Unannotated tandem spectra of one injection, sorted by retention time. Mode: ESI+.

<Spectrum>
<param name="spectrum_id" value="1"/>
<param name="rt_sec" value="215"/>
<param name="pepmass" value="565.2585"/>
<mass_to_charge>145.0274 148.0618 173.1275 177.0552 177.1078 178.0595 181.0498 186.0592 203.1021 215.0967 311.2250 312.0988 324.6758 428.2869 433.0847 438.2129 511.1192 529.1446</mass_to_charge>
<rel_int>36 15 21 100 22 16 32 16 23 25 16 19 15 17 16 16 18 26</rel_int>
</Spectrum>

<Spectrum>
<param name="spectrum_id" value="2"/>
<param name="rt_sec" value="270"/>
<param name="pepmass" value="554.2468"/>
<mass_to_charge>86.1157 110.0709 120.0829 130.0476 141.0145 146.0609 190.0279 324.1765 341.1186 355.2689 359.7038 386.6529 390.4773 394.1232 414.2638 502.3326 536.2292 554.2464</mass_to_charge>
<rel_int>16 25 27 16 16 23 17 19 18 22 22 18 17 17 18 16 34 100</rel_int>
</Spectrum>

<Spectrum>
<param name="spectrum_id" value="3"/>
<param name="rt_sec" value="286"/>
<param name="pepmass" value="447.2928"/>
<mass_to_charge>95.0872 110.0347 128.0716 130.0680 142.0718 151.1153 152.1237 161.1361 182.1268 189.0536 198.1081 235.0792 245.1823 252.1757 288.1082 339.2159 382.3109 447.2902</mass_to_charge>
<rel_int>17 15 14 24 15 14 22 16 15 14 14 16 16 14 15 14 16 100</rel_int>
</Spectrum>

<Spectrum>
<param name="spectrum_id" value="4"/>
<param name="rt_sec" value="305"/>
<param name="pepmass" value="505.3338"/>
<mass_to_charge>94.0685 95.0660 109.1047 138.0982 175.1188 188.7861 196.0711 202.1181 203.0518 282.1639 289.1418 323.0410 323.1875 372.0308 373.1819 381.2082 384.9355 505.3344</mass_to_charge>
<rel_int>11 10 10 10 10 10 12 10 10 10 10 11 11 12 10 10 11 100</rel_int>
</Spectrum>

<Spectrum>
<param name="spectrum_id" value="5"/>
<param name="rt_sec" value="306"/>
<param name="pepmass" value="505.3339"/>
<mass_to_charge>93.0130 131.0835 148.0740 156.0968 181.0528 185.1358 218.1535 223.1650 239.1628 247.1630 261.1468 294.9542 332.8685 369.1989 408.2016 413.2656 469.2199 505.3350</mass_to_charge>
<rel_int>13 13 13 13 21 15 14 16 16 13 15 13 13 12 13 12 13 100</rel_int>
</Spectrum>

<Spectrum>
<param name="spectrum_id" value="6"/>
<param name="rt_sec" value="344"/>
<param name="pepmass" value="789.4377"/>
<mass_to_charge>136.0709 177.0574 184.0769 187.1371 198.1248 247.2097 257.1561 303.1974 314.0577 329.9008 331.0671 355.2352 366.1797 408.2373 409.8253 515.2955 559.2432 789.4385</mass_to_charge>
<rel_int>14 15 15 14 15 15 15 13 14 18 19 13 13 14 14 15 15 100</rel_int>
</Spectrum>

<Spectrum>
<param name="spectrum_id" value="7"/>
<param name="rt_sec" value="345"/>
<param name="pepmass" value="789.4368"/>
<mass_to_charge>56.0560 129.0701 172.1222 292.1475 295.1964 331.0651 332.0659 356.1875 371.2027 402.0396 424.2767 502.0031 538.2753 601.1862 603.5280 644.3277 708.7700 789.4382</mass_to_charge>
<rel_int>8 8 9 11 10 24 9 11 8 8 8 11 9 8 9 9 9 100</rel_int>
</Spectrum>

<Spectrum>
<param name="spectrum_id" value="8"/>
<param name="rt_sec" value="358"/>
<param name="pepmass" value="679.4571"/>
<mass_to_charge>112.0919 132.0799 149.0576 152.0969 173.1302 185.0519 215.1404 282.1671 346.6705 357.2126 411.1828 414.1792 459.2021 471.2069 501.2019 620.5682 658.5084 679.4604</mass_to_charge>
<rel_int>11 9 11 12 9 9 10 9 11 10 9 9 9 9 11 9 11 100</rel_int>
</Spectrum>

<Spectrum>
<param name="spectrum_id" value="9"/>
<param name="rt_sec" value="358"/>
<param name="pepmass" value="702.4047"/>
<mass_to_charge>87.0981 116.0726 154.0348 181.1142 184.0740 187.1127 237.1043 287.1806 310.0302 333.1822 334.1840 341.1776 353.2002 429.2500 446.2661 475.2720 476.2734 587.3518</mass_to_charge>
<rel_int>9 15 9 8 11 9 8 9 9 100 22 8 9 9 10 9 9 11</rel_int>
</Spectrum>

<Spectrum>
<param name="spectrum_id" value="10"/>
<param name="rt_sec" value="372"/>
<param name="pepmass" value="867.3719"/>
<mass_to_charge>85.9978 120.0816 143.1162 184.0752 190.8071 203.8542 231.1006 369.7643 437.1908 438.1962 452.2935 453.0054 453.1682 453.9607 454.1701 455.1684 456.1700 508.2267</mass_to_charge>
<rel_int>2 2 2 2 2 2 2 2 5 2 2 2 100 2 39 16 5 2</rel_int>
</Spectrum>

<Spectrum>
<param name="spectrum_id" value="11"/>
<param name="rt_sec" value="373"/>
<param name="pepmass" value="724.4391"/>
<mass_to_charge>95.0873 179.0309 184.1660 214.8169 272.2780 279.0005 292.2671 337.1690 365.1878 368.0157 388.2340 437.1948 438.1958 439.2005 453.1690 483.5633 512.9206 550.8092</mass_to_charge>
<rel_int>14 14 20 17 14 13 22 13 14 15 13 100 23 37 14 14 15 13</rel_int>
</Spectrum>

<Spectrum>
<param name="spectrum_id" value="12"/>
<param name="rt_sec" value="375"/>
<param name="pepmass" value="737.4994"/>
<mass_to_charge>129.1040 147.0741 237.1318 239.2302 312.1934 319.2993 320.3158 339.2049 341.2839 375.9862 432.2160 437.1916 437.2404 438.1944 556.2245 598.3187 644.2923 737.4989</mass_to_charge>
<rel_int>9 8 10 9 10 16 9 9 9 8 8 27 10 12 8 10 9 100</rel_int>
</Spectrum>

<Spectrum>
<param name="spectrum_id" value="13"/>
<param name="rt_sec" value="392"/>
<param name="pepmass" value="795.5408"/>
<mass_to_charge>110.0763 133.1029 142.9449 208.0847 286.7028 325.2416 335.0294 381.3086 408.2693 411.1341 427.3859 428.2534 449.1742 527.2861 546.0185 623.1254 706.9661 795.5381</mass_to_charge>
<rel_int>12 10 10 10 12 13 9 10 10 10 10 10 9 10 10 10 9 100</rel_int>
</Spectrum>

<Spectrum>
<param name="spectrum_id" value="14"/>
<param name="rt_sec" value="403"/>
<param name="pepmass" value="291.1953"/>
<mass_to_charge>132.0936 136.9373 145.0681 147.0867 153.9312 177.1052 187.0774 188.0902 203.1033 209.0352 217.1219 218.1265 219.1328 232.1565 233.1532 234.1556 249.1843 250.1887</mass_to_charge>
<rel_int>14 15 13 16 13 16 14 14 19 15 26 16 28 13 52 19 100 30</rel_int>
</Spectrum>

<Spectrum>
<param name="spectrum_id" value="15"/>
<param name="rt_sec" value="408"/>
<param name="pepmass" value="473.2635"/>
<mass_to_charge>125.1081 207.1221 211.1206 279.9836 298.1644 311.0174 313.2731 323.1653 383.3409 415.2297 423.2326 427.2210 430.2462 433.2327 433.2927 433.4395 434.2344 467.2057</mass_to_charge>
<rel_int>10 13 8 11 9 10 34 9 9 15 11 9 9 100 18 10 14 9</rel_int>
</Spectrum>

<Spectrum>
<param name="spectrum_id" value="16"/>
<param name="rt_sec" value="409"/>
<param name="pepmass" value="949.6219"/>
<mass_to_charge>104.1069 105.1102 184.0711 268.8214 275.8743 289.1648 389.9035 430.2010 469.6710 476.2767 478.3297 496.3371 497.3417 497.5894 498.3418 518.3185 519.3198 864.9813</mass_to_charge>
<rel_int>10 4 12 3 2 2 2 2 2 2 3 100 26 2 9 7 3 2</rel_int>
</Spectrum>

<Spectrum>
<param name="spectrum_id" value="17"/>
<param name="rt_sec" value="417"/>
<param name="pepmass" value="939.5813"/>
<mass_to_charge>104.1072 303.2320 339.2854 349.0690 438.2926 439.2988 459.2461 460.2791 482.3751 498.3471 501.8872 502.1633 502.2897 503.2950 504.2942 504.3408 505.3430 522.4225</mass_to_charge>
<rel_int>25 18 31 16 55 39 24 33 18 27 16 15 100 48 20 25 25 16</rel_int>
</Spectrum>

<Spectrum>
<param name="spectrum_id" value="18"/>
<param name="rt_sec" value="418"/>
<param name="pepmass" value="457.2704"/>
<mass_to_charge>110.0743 120.9658 146.0008 154.1458 176.9904 224.1666 235.1706 266.2877 284.2878 347.1738 399.2291 417.2372 417.3066 418.2437 423.3886 435.2173 438.3562 451.2108</mass_to_charge>
<rel_int>6 12 6 6 22 6 8 6 7 6 21 100 7 15 6 6 6 8</rel_int>
</Spectrum>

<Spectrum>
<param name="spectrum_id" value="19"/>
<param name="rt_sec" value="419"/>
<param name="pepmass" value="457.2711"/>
<mass_to_charge>104.0707 140.0689 145.9984 158.0848 176.9923 208.1937 232.0776 270.7939 285.3043 296.1123 314.2831 336.0854 337.2719 399.2260 414.1546 417.2351 418.2433 425.7520</mass_to_charge>
<rel_int>10 10 10 11 30 11 12 11 10 12 11 10 10 13 10 100 12 10</rel_int>
</Spectrum>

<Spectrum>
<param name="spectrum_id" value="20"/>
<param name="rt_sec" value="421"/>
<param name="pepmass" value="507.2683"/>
<mass_to_charge>85.0987 172.9944 176.9916 184.0740 190.9635 195.0040 239.0335 269.0430 313.2748 314.0471 314.2749 365.3008 366.3053 415.2220 419.1712 434.2330 439.1410 507.2731</mass_to_charge>
<rel_int>10 9 24 100 10 35 9 9 61 9 14 11 9 25 10 13 9 38</rel_int>
</Spectrum>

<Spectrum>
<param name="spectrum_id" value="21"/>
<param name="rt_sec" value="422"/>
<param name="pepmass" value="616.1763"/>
<mass_to_charge>84.0803 133.1007 190.1705 227.1468 254.9930 258.2282 260.1035 313.1530 318.0830 337.1833 375.2119 438.3207 498.2688 544.3268 557.1652 573.3920 614.2357 616.1738</mass_to_charge>
<rel_int>15 13 17 12 18 13 13 14 16 19 13 12 14 14 31 13 13 100</rel_int>
</Spectrum>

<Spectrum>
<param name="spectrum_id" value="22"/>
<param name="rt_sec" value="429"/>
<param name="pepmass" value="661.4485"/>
<mass_to_charge>104.1072 127.1150 173.0884 183.1609 184.0660 229.1511 230.1555 258.2377 318.2033 339.0949 347.1588 403.2240 415.2272 432.0215 478.3401 611.3763 617.1788 661.4493</mass_to_charge>
<rel_int>16 15 13 13 14 26 14 13 13 17 12 15 13 13 13 18 21 100</rel_int>
</Spectrum>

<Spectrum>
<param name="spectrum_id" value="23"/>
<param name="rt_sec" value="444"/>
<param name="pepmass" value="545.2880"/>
<mass_to_charge>103.0836 125.8543 140.0674 176.9914 189.9904 198.9737 207.9953 282.0391 341.3092 421.2892 443.2524 459.8499 461.2631 462.2630 477.2268 487.2800 488.2798 530.2784</mass_to_charge>
<rel_int>11 12 11 12 16 11 46 15 35 10 66 11 100 25 12 32 17 19</rel_int>
</Spectrum>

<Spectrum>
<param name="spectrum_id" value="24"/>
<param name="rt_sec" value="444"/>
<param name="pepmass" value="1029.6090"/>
<mass_to_charge>110.0202 341.3135 461.2717 462.2616 482.3202 504.3034 504.3918 505.3168 506.3047 507.3175 508.3030 525.3804 526.3181 546.3497 547.3720 548.2952 549.3016 550.2992</mass_to_charge>
<rel_int>7 7 9 9 12 100 7 25 9 11 9 8 7 18 8 54 29 7</rel_int>
</Spectrum>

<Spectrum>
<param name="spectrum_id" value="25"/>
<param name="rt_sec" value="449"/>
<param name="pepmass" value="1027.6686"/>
<mass_to_charge>104.1114 112.0961 487.2853 488.2957 488.5417 496.3407 501.7583 509.3655 524.3644 546.3539 547.3549 548.3607 604.3044 637.3685 726.5510 944.0717 1009.5644 1025.6476</mass_to_charge>
<rel_int>23 10 15 7 8 7 7 7 20 100 41 10 8 8 7 10 7 8</rel_int>
</Spectrum>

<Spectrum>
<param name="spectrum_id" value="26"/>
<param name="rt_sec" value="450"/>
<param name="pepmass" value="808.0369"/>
<mass_to_charge>104.1090 105.1056 139.1092 159.0763 184.0748 265.1614 323.1768 377.3253 513.8215 524.3797 543.3377 543.8522 546.3515 546.4712 547.3545 547.4554 548.3599 805.5392</mass_to_charge>
<rel_int>36 10 11 11 26 10 11 10 10 14 15 11 100 13 31 10 14 12</rel_int>
</Spectrum>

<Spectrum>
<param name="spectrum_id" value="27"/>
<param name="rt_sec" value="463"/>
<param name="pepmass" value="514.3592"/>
<mass_to_charge>115.0736 117.0902 120.9654 133.0857 143.0172 161.0343 177.1143 186.1107 242.2808 284.1574 330.2247 331.2022 341.3026 447.2869 473.2975 495.3901 511.2967 511.3996</mass_to_charge>
<rel_int>55 52 35 50 100 36 34 32 37 32 46 34 49 48 37 50 34 80</rel_int>
</Spectrum>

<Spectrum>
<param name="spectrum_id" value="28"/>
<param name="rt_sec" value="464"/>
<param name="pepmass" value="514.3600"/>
<mass_to_charge>89.0606 108.0895 117.0728 117.0924 118.0967 133.0875 143.0166 144.0219 175.1318 178.1115 214.9683 227.1228 231.1610 257.0669 389.2547 472.2896 473.3148 503.3223</mass_to_charge>
<rel_int>41 40 41 41 38 59 55 40 100 36 37 45 48 40 57 54 40 49</rel_int>
</Spectrum>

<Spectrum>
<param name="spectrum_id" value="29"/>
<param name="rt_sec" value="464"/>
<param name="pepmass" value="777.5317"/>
<mass_to_charge>105.0342 184.0758 241.9219 270.1696 292.1000 379.2195 447.2386 461.2745 476.3122 485.2650 487.2726 539.1104 610.6839 633.5098 648.4265 659.4318 763.4485 777.5294</mass_to_charge>
<rel_int>11 20 15 11 12 11 14 11 11 14 12 11 12 11 12 15 13 100</rel_int>
</Spectrum>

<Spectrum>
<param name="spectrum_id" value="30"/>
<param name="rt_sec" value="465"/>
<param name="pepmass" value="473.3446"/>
<mass_to_charge>95.0852 175.1475 183.1179 190.1923 225.0723 257.0412 257.0795 262.0756 284.8579 304.1672 319.2716 364.3173 381.8833 405.1584 428.1547 443.3038 470.3611 473.3433</mass_to_charge>
<rel_int>7 7 7 6 7 7 5 8 5 6 5 8 6 6 6 7 6 100</rel_int>
</Spectrum>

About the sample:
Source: Mus musculus
MS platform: maXis
Extract: methanol-water (1:1)
Method: extraction methanol-water (1:1); C18 positive ESI
Sex: female
Genotype: germ free
Health: healthy
Study: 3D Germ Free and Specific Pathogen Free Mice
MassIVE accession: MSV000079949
